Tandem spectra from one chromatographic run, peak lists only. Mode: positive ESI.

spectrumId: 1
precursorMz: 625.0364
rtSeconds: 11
mz: [393.9713, 475.9938, 477.9889, 540.0061, 558.0172, 622.0290, 623.0319]
intensity: [21, 23, 43, 103, 35, 999, 175]

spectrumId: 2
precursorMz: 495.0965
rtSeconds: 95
mz: [191.0002, 209.0111, 213.0053, 217.0021, 227.0217, 228.0240, 245.0319, 246.0359, 263.0441, 343.0488, 344.0530, 361.0598, 362.0632, 363.0547]
intensity: [116, 269, 25, 27, 462, 49, 999, 100, 72, 238, 38, 999, 229, 27]

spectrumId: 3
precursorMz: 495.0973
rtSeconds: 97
mz: [179.0031, 191.0007, 209.0114, 227.0216, 245.0331, 246.0359, 263.0460, 343.0473, 361.0577, 362.0648]
intensity: [52, 125, 205, 420, 999, 70, 80, 221, 946, 198]

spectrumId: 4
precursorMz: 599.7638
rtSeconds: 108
mz: [130.0493, 136.0749, 137.0768, 173.0538, 203.0666, 234.1456, 235.1423, 236.1445, 302.0977, 345.1854, 348.1200, 362.2062, 366.1291, 373.1368]
intensity: [51, 999, 180, 95, 55, 128, 57, 68, 123, 71, 268, 60, 131, 95]

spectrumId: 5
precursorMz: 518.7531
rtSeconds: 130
mz: [119.0490, 129.1006, 136.0749, 137.0791, 147.1124, 159.0747, 178.0876, 217.0808, 223.1078, 228.1340, 233.0947, 234.1440, 246.1081, 288.1172]
intensity: [130, 95, 999, 70, 70, 127, 84, 112, 147, 85, 119, 198, 70, 162]

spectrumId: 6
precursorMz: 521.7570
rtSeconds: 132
mz: [119.0491, 129.1006, 130.0835, 136.0749, 137.0779, 147.1121, 159.0761, 178.0860, 217.0815, 223.1074, 228.0973, 234.1443, 270.1092, 288.1172]
intensity: [54, 58, 47, 999, 127, 75, 74, 111, 118, 152, 81, 199, 59, 138]

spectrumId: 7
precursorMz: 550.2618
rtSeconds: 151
mz: [86.0963, 110.0698, 235.0811, 294.1161, 304.1027, 305.1072, 322.1153, 323.1187, 389.1912, 407.2010, 417.1874, 435.1997, 436.1984, 550.2620]
intensity: [83, 79, 638, 135, 999, 127, 640, 165, 172, 286, 279, 302, 100, 146]

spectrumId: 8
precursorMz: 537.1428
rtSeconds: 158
mz: [205.0165, 206.0189, 223.0271, 224.0304, 241.0379, 242.0402, 243.0392, 259.0480, 371.0801, 372.0847, 389.0894, 390.0959]
intensity: [234, 25, 593, 68, 999, 92, 21, 219, 468, 93, 91, 26]

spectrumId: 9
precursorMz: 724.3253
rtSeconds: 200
mz: [86.0972, 120.0798, 136.0751, 147.1134, 185.1640, 186.1656, 213.1591, 214.1612, 244.0928, 278.1537, 300.1910, 441.2175, 556.2454, 671.2666]
intensity: [213, 117, 155, 146, 999, 126, 466, 87, 87, 127, 81, 107, 74, 79]

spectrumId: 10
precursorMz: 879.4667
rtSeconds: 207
mz: [136.0746, 183.1487, 211.1434, 249.1591, 260.1962, 277.1539, 282.1811, 375.2235, 585.3601, 740.8911, 741.3926, 741.8941, 742.3961, 879.4662]
intensity: [187, 348, 192, 298, 195, 200, 156, 141, 209, 999, 740, 332, 121, 383]

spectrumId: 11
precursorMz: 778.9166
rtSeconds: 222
mz: [86.0968, 201.1227, 203.0656, 270.1450, 288.1548, 298.1390, 316.1497, 385.1715, 386.1748, 403.1819, 477.7717, 487.2980, 498.2560, 603.2992]
intensity: [252, 317, 311, 195, 331, 521, 406, 999, 181, 518, 322, 205, 365, 216]

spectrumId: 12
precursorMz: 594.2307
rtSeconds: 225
mz: [126.0192, 208.0594, 227.1394, 253.1535, 317.2217, 335.2314, 336.2343, 352.1514, 353.2414, 460.2444, 461.2480, 478.2543, 479.2582, 480.2577]
intensity: [171, 237, 145, 110, 121, 837, 219, 62, 224, 687, 199, 999, 287, 78]

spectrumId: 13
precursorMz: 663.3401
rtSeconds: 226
mz: [86.0957, 120.0776, 136.0735, 159.0849, 169.0926, 171.1096, 199.1779, 201.1208, 215.1347, 216.1381, 228.1303, 229.1124, 268.1577, 622.0180]
intensity: [159, 119, 171, 63, 52, 63, 62, 96, 999, 163, 51, 50, 60, 67]

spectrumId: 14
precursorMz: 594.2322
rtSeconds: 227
mz: [126.0198, 199.1447, 208.0601, 227.1398, 319.2372, 335.2321, 337.2480, 338.2508, 460.2455, 462.2608, 463.2641, 478.2558, 479.2559, 480.2709]
intensity: [171, 50, 140, 117, 124, 153, 420, 81, 111, 999, 216, 161, 45, 111]

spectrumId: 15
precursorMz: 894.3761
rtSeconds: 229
mz: [319.2393, 337.2505, 338.2544, 462.2646, 463.2679, 464.2658, 480.2751, 481.2781, 482.2776, 498.2860, 499.2870, 500.2863, 516.2969]
intensity: [30, 169, 41, 999, 303, 83, 385, 108, 33, 250, 70, 25, 36]

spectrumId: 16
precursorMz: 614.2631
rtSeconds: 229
mz: [148.0026, 319.2390, 337.2506, 395.2530, 462.2650, 463.2675, 480.2750, 484.2444, 500.2113, 502.2554, 518.2229, 520.2681, 536.2326, 537.2349]
intensity: [178, 68, 282, 151, 999, 248, 146, 184, 150, 206, 80, 243, 484, 150]

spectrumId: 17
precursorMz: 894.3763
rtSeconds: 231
mz: [126.0202, 319.2407, 337.2498, 338.2525, 462.2652, 463.2689, 464.2664, 480.2758, 481.2785, 482.2764, 498.2868, 499.2901, 500.2872, 516.2972]
intensity: [26, 28, 163, 42, 999, 295, 82, 384, 117, 47, 253, 70, 22, 40]

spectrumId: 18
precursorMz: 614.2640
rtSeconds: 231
mz: [86.0966, 148.0034, 157.1324, 185.1276, 227.1016, 242.1490, 337.2520, 462.2648, 463.2669, 484.2488, 500.2116, 502.2567, 520.2683, 536.2327]
intensity: [160, 178, 470, 205, 200, 335, 260, 999, 260, 305, 170, 255, 245, 397]

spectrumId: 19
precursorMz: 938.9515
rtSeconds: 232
mz: [86.0964, 186.1222, 214.1180, 227.1755, 284.1234, 326.2426, 397.2095, 462.2668, 463.2679, 480.2779, 496.2738, 637.8621, 638.3650, 687.3555]
intensity: [401, 798, 424, 398, 462, 363, 460, 999, 313, 330, 297, 412, 359, 329]

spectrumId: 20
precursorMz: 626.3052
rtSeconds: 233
mz: [477.9914, 478.9911, 540.0014, 541.0069, 542.0082, 559.0162, 622.0261, 623.0292, 624.0309]
intensity: [21, 40, 35, 100, 21, 35, 59, 999, 290]

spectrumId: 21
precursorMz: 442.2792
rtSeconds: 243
mz: [86.0975, 117.0330, 120.0802, 129.1009, 145.0278, 146.0299, 149.0591, 177.0534, 178.0578, 197.1303, 265.1539, 439.2455]
intensity: [86, 53, 60, 65, 455, 54, 51, 999, 104, 69, 84, 45]

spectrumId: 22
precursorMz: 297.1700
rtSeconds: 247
mz: [110.0585, 124.0746, 126.0902, 136.0736, 164.0691, 211.1221, 212.1292, 225.1379, 269.1283, 270.1330, 271.1434, 283.1443, 285.1586, 286.1606]
intensity: [125, 184, 207, 195, 288, 283, 257, 202, 125, 134, 268, 254, 999, 222]

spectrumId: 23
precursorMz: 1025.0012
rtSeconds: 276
mz: [256.1282, 295.1393, 436.2180, 437.2187, 442.2778, 454.2281, 535.2875, 536.2886, 553.2979, 700.3721, 801.3736, 872.4089, 897.4392, 973.4599]
intensity: [418, 261, 756, 188, 384, 301, 999, 188, 341, 224, 182, 200, 243, 260]

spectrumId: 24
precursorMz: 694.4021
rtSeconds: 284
mz: [86.0971, 120.0806, 157.0963, 185.0911, 215.1384, 216.1422, 226.1204, 248.1379, 276.1334, 302.1696, 303.1743, 316.1664, 389.2186, 486.2709]
intensity: [61, 71, 87, 136, 999, 109, 59, 63, 124, 322, 52, 89, 157, 63]

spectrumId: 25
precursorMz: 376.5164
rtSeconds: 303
mz: [107.0492, 141.0167, 147.0425, 153.0180, 165.0174, 166.0181, 179.0316, 183.0290, 191.0333, 273.0755, 285.0741]
intensity: [47, 26, 90, 112, 999, 28, 25, 107, 29, 170, 92]

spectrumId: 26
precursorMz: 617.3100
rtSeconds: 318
mz: [202.0822, 313.1514, 314.1555, 325.1524, 326.1544, 393.9708, 413.9773, 415.9721, 455.9874, 475.9918, 477.9891, 540.0055, 558.0168, 615.3150]
intensity: [421, 999, 202, 495, 132, 197, 156, 155, 179, 235, 373, 982, 342, 459]

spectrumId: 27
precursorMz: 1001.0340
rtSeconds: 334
mz: [159.0905, 169.1324, 187.1443, 197.1281, 198.1308, 211.1436, 217.1527, 314.2078, 315.2136, 427.2953, 484.2587, 583.3155, 674.2833, 901.4925]
intensity: [200, 134, 59, 298, 53, 46, 58, 999, 95, 119, 79, 75, 57, 52]

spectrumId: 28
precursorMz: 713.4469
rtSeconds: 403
mz: [713.4451]
intensity: [999]

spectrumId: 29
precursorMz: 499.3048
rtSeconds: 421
mz: [85.1013, 98.9838, 155.0096, 156.0108, 173.0204, 229.0440, 301.1668, 327.2902, 328.2918, 433.2288, 451.2345, 497.3206]
intensity: [63, 395, 588, 79, 175, 50, 55, 999, 281, 68, 52, 73]

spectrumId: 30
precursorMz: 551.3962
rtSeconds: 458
mz: [131.0004, 149.0119, 167.0220, 197.1191, 206.1243, 243.1422, 263.2370, 319.1942, 337.2047, 338.2086, 355.2146, 374.2579, 374.7591, 375.2599]
intensity: [144, 144, 97, 299, 255, 135, 74, 132, 666, 133, 87, 999, 492, 114]

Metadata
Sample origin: Mus musculus
Instrument: impact
Preparation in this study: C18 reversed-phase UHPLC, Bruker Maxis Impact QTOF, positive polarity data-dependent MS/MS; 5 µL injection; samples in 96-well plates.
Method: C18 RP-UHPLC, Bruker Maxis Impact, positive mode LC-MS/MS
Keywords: GNPS, Metabolomics, mus musculus
MassIVE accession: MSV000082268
